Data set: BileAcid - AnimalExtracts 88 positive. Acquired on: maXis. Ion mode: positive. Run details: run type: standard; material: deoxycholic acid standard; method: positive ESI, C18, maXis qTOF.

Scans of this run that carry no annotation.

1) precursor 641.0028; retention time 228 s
mass/charge: 228.047, 272.114, 393.982, 450.759, 518.002, 520.224, 542.250, 543.253, 560.278, 594.233, 602.024, 603.031, 623.036, 641.005
Abund: 7, 8, 7, 7, 11, 7, 7, 8, 7, 7, 100, 12, 10, 12

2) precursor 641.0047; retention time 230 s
mass/charge: 393.806, 534.220, 602.023, 603.021, 622.022
Abund: 7, 9, 100, 23, 16

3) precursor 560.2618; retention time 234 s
mass/charge: 126.019, 145.106, 151.006, 173.077, 195.116, 319.231, 343.219, 455.287, 557.247, 558.248, 560.265
Abund: 4, 4, 4, 5, 4, 4, 4, 4, 4, 8, 100

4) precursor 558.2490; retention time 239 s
mass/charge: 143.085, 148.005, 266.993, 342.193, 372.963, 401.222, 440.311, 522.226, 554.225, 556.235, 556.401, 558.247
Abund: 2, 2, 2, 2, 1, 2, 2, 2, 2, 6, 2, 100

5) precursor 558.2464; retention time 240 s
mass/charge: 97.067, 380.196, 384.127, 439.850, 460.247, 502.293, 540.233, 552.235, 556.236, 558.246
Abund: 2, 2, 2, 2, 2, 2, 3, 2, 2, 100

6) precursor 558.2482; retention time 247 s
mass/charge: 121.005, 145.103, 148.007, 161.131, 166.079, 191.136, 197.129, 209.136, 227.144, 229.160, 241.164, 248.161, 277.197, 289.920, 296.212, 319.241, 320.244, 337.255, 338.260, 356.264, 378.909, 380.297, 412.253, 433.533, 434.198, 505.269, 506.280, 520.266, 541.227, 556.245, 558.249
Abund: 3, 3, 3, 2, 3, 3, 2, 4, 5, 5, 2, 3, 3, 3, 3, 18, 6, 19, 7, 3, 3, 4, 3, 3, 3, 15, 6, 3, 2, 3, 100

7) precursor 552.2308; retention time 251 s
mass/charge: 133.100, 148.005, 148.083, 163.969, 184.073, 191.142, 199.140, 211.144, 213.172, 227.143, 260.220, 337.251, 395.252, 411.257, 413.262, 463.266, 484.251, 498.188, 498.219, 500.222, 501.233, 502.244, 502.277, 516.202, 517.205, 518.226, 519.232, 520.276, 521.271, 534.219, 535.217, 536.237, 537.236, 538.277, 539.285, 552.228
Abund: 5, 29, 5, 6, 7, 5, 6, 5, 5, 5, 5, 8, 5, 5, 7, 6, 24, 5, 7, 14, 6, 5, 5, 11, 10, 29, 5, 8, 5, 31, 7, 100, 20, 10, 5, 82

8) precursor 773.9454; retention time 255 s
mass/charge: 126.022, 208.063, 213.164, 319.244, 337.252, 338.254, 462.267, 463.270, 464.267, 465.272, 480.277, 481.280, 482.277, 498.287, 499.289, 500.290, 516.298, 517.302, 518.302
Abund: 1, 14, 1, 2, 22, 5, 100, 30, 9, 2, 25, 8, 3, 23, 7, 2, 30, 10, 3

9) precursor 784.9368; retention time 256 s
mass/charge: 126.022, 148.004, 208.063, 337.251, 338.258, 339.256, 395.259, 396.261, 413.265, 414.268, 431.273, 432.283, 462.266, 463.271, 464.272, 465.272, 480.279, 481.279, 482.272, 484.252, 485.254, 498.288, 499.290, 500.297, 502.261, 503.268, 516.300, 517.305, 518.306, 520.268, 521.273, 538.279, 539.284, 540.279, 541.276, 560.268
Abund: 2, 6, 21, 24, 6, 2, 3, 1, 10, 4, 7, 2, 88, 23, 8, 2, 14, 5, 2, 3, 1, 19, 7, 2, 11, 2, 33, 8, 3, 20, 6, 100, 34, 10, 3, 1

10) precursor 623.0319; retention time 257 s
mass/charge: 269.938, 287.949, 289.943, 290.927, 331.954, 351.959, 353.954, 373.965, 393.971, 413.976, 415.973, 455.989, 457.985, 475.995, 477.990, 478.990, 540.006, 541.009, 558.017, 559.018, 623.032
Abund: 4, 4, 5, 4, 10, 8, 4, 5, 22, 14, 13, 16, 6, 21, 36, 4, 97, 13, 31, 4, 100

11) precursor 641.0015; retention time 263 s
mass/charge: 310.178, 355.197, 393.964, 517.998, 540.003, 540.267, 544.293, 554.254, 584.254, 602.016, 603.031, 641.009
Abund: 8, 7, 8, 9, 8, 8, 8, 10, 9, 100, 19, 10

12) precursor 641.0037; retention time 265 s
mass/charge: 341.173, 473.442, 539.994, 582.008, 596.150, 602.021, 603.023, 604.014, 622.039
Abund: 7, 8, 11, 10, 7, 100, 18, 8, 13

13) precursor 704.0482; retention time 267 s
mass/charge: 247.024, 518.001, 573.156, 577.265, 602.023, 616.269, 644.012, 645.015
Abund: 6, 8, 5, 9, 15, 6, 100, 15

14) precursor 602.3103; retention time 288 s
mass/charge: 163.111, 216.006, 534.218, 539.328, 544.284, 556.748, 558.220, 596.281, 599.294, 600.301, 602.311
Abund: 1, 1, 2, 1, 2, 1, 1, 3, 2, 10, 100

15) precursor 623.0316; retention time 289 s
mass/charge: 287.947, 289.944, 290.928, 291.940, 331.954, 351.959, 353.957, 373.964, 393.970, 395.965, 413.977, 415.973, 455.987, 457.983, 475.994, 477.990, 478.989, 540.007, 541.009, 558.017, 559.018, 623.033
Abund: 4, 5, 4, 4, 11, 7, 4, 4, 21, 4, 14, 13, 16, 6, 20, 34, 4, 99, 11, 33, 4, 100

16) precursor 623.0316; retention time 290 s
mass/charge: 269.938, 287.947, 289.945, 290.927, 291.939, 311.948, 329.957, 331.954, 333.950, 351.959, 353.957, 373.963, 393.972, 413.978, 415.974, 455.987, 457.984, 475.994, 477.990, 478.988, 540.006, 541.010, 558.018, 559.020, 623.033
Abund: 4, 4, 6, 4, 4, 4, 4, 13, 4, 9, 5, 4, 22, 14, 14, 20, 7, 23, 40, 5, 100, 13, 34, 4, 100

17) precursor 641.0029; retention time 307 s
mass/charge: 379.137, 443.822, 602.018, 603.025, 639.378
Abund: 13, 13, 100, 15, 14

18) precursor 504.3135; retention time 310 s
mass/charge: 109.105, 126.020, 133.099, 135.115, 145.102, 148.004, 148.120, 149.011, 149.133, 150.002, 150.137, 159.121, 163.151, 175.148, 177.126, 179.142, 189.178, 201.164, 203.175, 222.078, 227.179, 229.198, 231.180, 250.108, 290.136, 323.273, 324.276, 341.288, 342.287, 356.196, 363.264, 370.214, 466.298, 467.298, 488.281, 489.284
Abund: 2, 8, 2, 3, 3, 100, 1, 4, 2, 2, 2, 1, 1, 2, 2, 1, 1, 1, 3, 3, 2, 2, 1, 2, 2, 3, 4, 7, 3, 2, 4, 2, 7, 4, 74, 21

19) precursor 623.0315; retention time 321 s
mass/charge: 289.944, 290.928, 331.954, 351.961, 353.956, 393.971, 413.978, 415.972, 455.988, 457.982, 475.994, 477.989, 478.988, 540.006, 541.010, 558.016, 559.021, 623.032
Abund: 5, 4, 10, 7, 4, 17, 12, 12, 16, 5, 19, 33, 4, 89, 9, 30, 4, 100

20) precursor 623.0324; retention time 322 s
mass/charge: 289.943, 291.938, 331.954, 351.959, 353.956, 373.964, 393.971, 395.967, 413.978, 415.971, 455.986, 457.983, 475.994, 477.988, 478.990, 540.006, 541.010, 558.017, 559.020, 623.032
Abund: 6, 4, 11, 9, 4, 4, 21, 4, 11, 14, 20, 5, 20, 36, 4, 99, 11, 32, 4, 100

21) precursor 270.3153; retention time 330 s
mass/charge: 158.190, 173.081, 189.117, 270.317
Abund: 32, 4, 5, 100

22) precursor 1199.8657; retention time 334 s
mass/charge: 415.282, 416.285, 417.288, 433.292, 434.296, 807.572, 808.576, 809.579
Abund: 100, 27, 4, 17, 4, 29, 16, 4

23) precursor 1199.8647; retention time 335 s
mass/charge: 415.281, 416.285, 417.288, 433.292, 434.296, 807.573, 808.576, 809.579
Abund: 100, 26, 4, 17, 5, 31, 17, 5

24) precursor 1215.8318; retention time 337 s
mass/charge: 357.283, 358.285, 381.313, 415.277, 417.329, 429.236, 431.255, 431.296, 432.258, 433.258, 435.254, 437.264, 449.258, 450.077, 450.267, 467.266, 475.239, 627.404, 818.440, 821.521, 822.536, 823.537, 824.540, 825.543, 826.543, 827.538, 829.555, 985.368
Abund: 3, 2, 1, 2, 1, 2, 18, 3, 4, 2, 3, 4, 1, 1, 1, 1, 1, 2, 1, 13, 6, 100, 58, 17, 5, 4, 4, 1

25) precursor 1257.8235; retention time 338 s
mass/charge: 397.279, 416.280, 433.292, 437.260, 465.236, 471.204, 471.307, 473.241, 474.244, 475.241, 476.252, 829.556, 864.994, 865.527, 866.529, 867.537, 868.515, 1122.381
Abund: 1, 2, 1, 2, 2, 2, 1, 100, 27, 28, 4, 2, 1, 4, 2, 2, 2, 1

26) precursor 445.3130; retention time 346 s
mass/charge: 143.070, 164.933, 184.068, 445.311
Abund: 6, 8, 6, 100

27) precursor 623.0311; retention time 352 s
mass/charge: 287.947, 289.944, 290.928, 291.941, 331.954, 351.960, 353.956, 373.963, 393.970, 395.967, 413.978, 415.973, 455.988, 457.986, 475.993, 477.990, 478.988, 540.007, 541.007, 558.016, 559.020, 623.031
Abund: 4, 6, 4, 4, 11, 8, 5, 4, 21, 4, 13, 12, 19, 5, 21, 34, 4, 92, 10, 29, 4, 100

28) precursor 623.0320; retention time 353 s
mass/charge: 287.950, 289.943, 291.939, 329.958, 331.954, 351.961, 353.956, 373.962, 393.971, 395.966, 413.976, 415.972, 455.988, 457.984, 475.993, 477.989, 478.988, 540.006, 541.008, 558.018, 623.031
Abund: 4, 8, 4, 4, 10, 7, 5, 4, 21, 4, 13, 14, 16, 7, 22, 35, 4, 100, 12, 34, 100

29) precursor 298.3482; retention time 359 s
mass/charge: 107.041, 158.188, 186.223, 298.348
Abund: 4, 15, 25, 100

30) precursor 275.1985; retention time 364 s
mass/charge: 103.022, 105.067, 106.085, 107.046, 109.037, 121.076, 124.043, 133.102, 137.062, 137.965, 147.039, 147.083, 150.940, 161.097, 165.055, 175.111, 179.106, 184.074, 193.089, 193.128, 203.107, 221.116, 275.195
Abund: 6, 7, 6, 5, 5, 5, 5, 8, 14, 5, 5, 5, 6, 100, 29, 32, 35, 5, 5, 5, 29, 27, 10

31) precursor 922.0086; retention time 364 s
mass/charge: 151.085, 180.896, 299.162, 300.171, 317.172, 644.007, 789.995, 922.011
Abund: 3, 3, 65, 6, 3, 7, 6, 100

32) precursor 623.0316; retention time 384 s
mass/charge: 184.075, 269.937, 274.933, 287.948, 289.943, 290.927, 331.954, 351.960, 353.956, 373.962, 391.972, 393.971, 395.967, 413.975, 415.972, 455.987, 457.983, 475.994, 477.989, 478.992, 540.007, 541.009, 558.016, 623.032
Abund: 4, 4, 4, 5, 5, 4, 13, 8, 6, 4, 4, 21, 4, 14, 14, 19, 5, 26, 39, 5, 99, 13, 34, 100

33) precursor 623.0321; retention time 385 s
mass/charge: 204.974, 287.948, 289.943, 290.927, 291.942, 331.953, 349.965, 351.960, 353.956, 373.964, 393.970, 395.966, 413.977, 415.973, 455.987, 457.983, 475.994, 477.989, 478.984, 540.005, 541.010, 558.018, 559.019, 623.032
Abund: 4, 4, 6, 5, 4, 13, 4, 8, 5, 4, 21, 5, 12, 16, 19, 6, 24, 38, 5, 99, 12, 32, 4, 100

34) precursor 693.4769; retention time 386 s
mass/charge: 133.085, 184.072, 622.021, 693.476
Abund: 1, 3, 1, 100

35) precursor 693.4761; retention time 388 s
mass/charge: 97.104, 134.999, 184.073, 185.072, 289.165, 303.071, 321.101, 341.275, 345.257, 383.225, 539.995, 582.020, 629.000, 693.476
Abund: 1, 1, 12, 1, 1, 1, 1, 1, 1, 1, 1, 1, 1, 100

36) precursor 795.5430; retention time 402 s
mass/charge: 121.065, 133.084, 177.114, 184.074, 317.147, 372.232, 416.252, 591.349, 613.358, 614.358, 616.521, 642.941, 648.975, 672.416, 729.932, 758.570, 793.561, 795.542
Abund: 1, 1, 1, 9, 1, 1, 1, 1, 1, 1, 1, 1, 1, 2, 2, 1, 1, 100

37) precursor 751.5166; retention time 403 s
mass/charge: 133.085, 184.074, 751.516
Abund: 1, 2, 100

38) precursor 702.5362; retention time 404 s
mass/charge: 133.086, 134.090, 161.124, 165.125, 175.099, 177.111, 178.115, 178.157, 184.072, 219.117, 221.138, 222.146, 223.157, 239.148, 265.167, 266.173, 283.177, 309.200, 353.217, 371.228, 415.248, 416.252, 433.004, 459.281, 485.304, 503.306, 504.314, 505.316, 622.034, 643.345, 644.007, 644.387, 702.539
Abund: 100, 2, 2, 2, 4, 48, 7, 2, 34, 3, 9, 4, 5, 5, 5, 3, 6, 3, 5, 5, 3, 2, 2, 5, 2, 28, 7, 3, 3, 2, 12, 3, 11

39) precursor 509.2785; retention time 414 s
mass/charge: 184.068, 211.096, 341.307, 453.222, 454.221, 509.284
Abund: 8, 5, 5, 23, 10, 100

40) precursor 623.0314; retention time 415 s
mass/charge: 289.944, 290.929, 291.938, 329.958, 331.953, 351.959, 353.955, 373.964, 393.971, 395.966, 413.977, 415.972, 455.987, 457.984, 475.993, 477.990, 478.983, 540.006, 541.007, 558.018, 559.020, 623.033
Abund: 7, 4, 4, 4, 10, 8, 4, 4, 21, 5, 14, 14, 19, 7, 22, 42, 4, 98, 11, 35, 4, 100
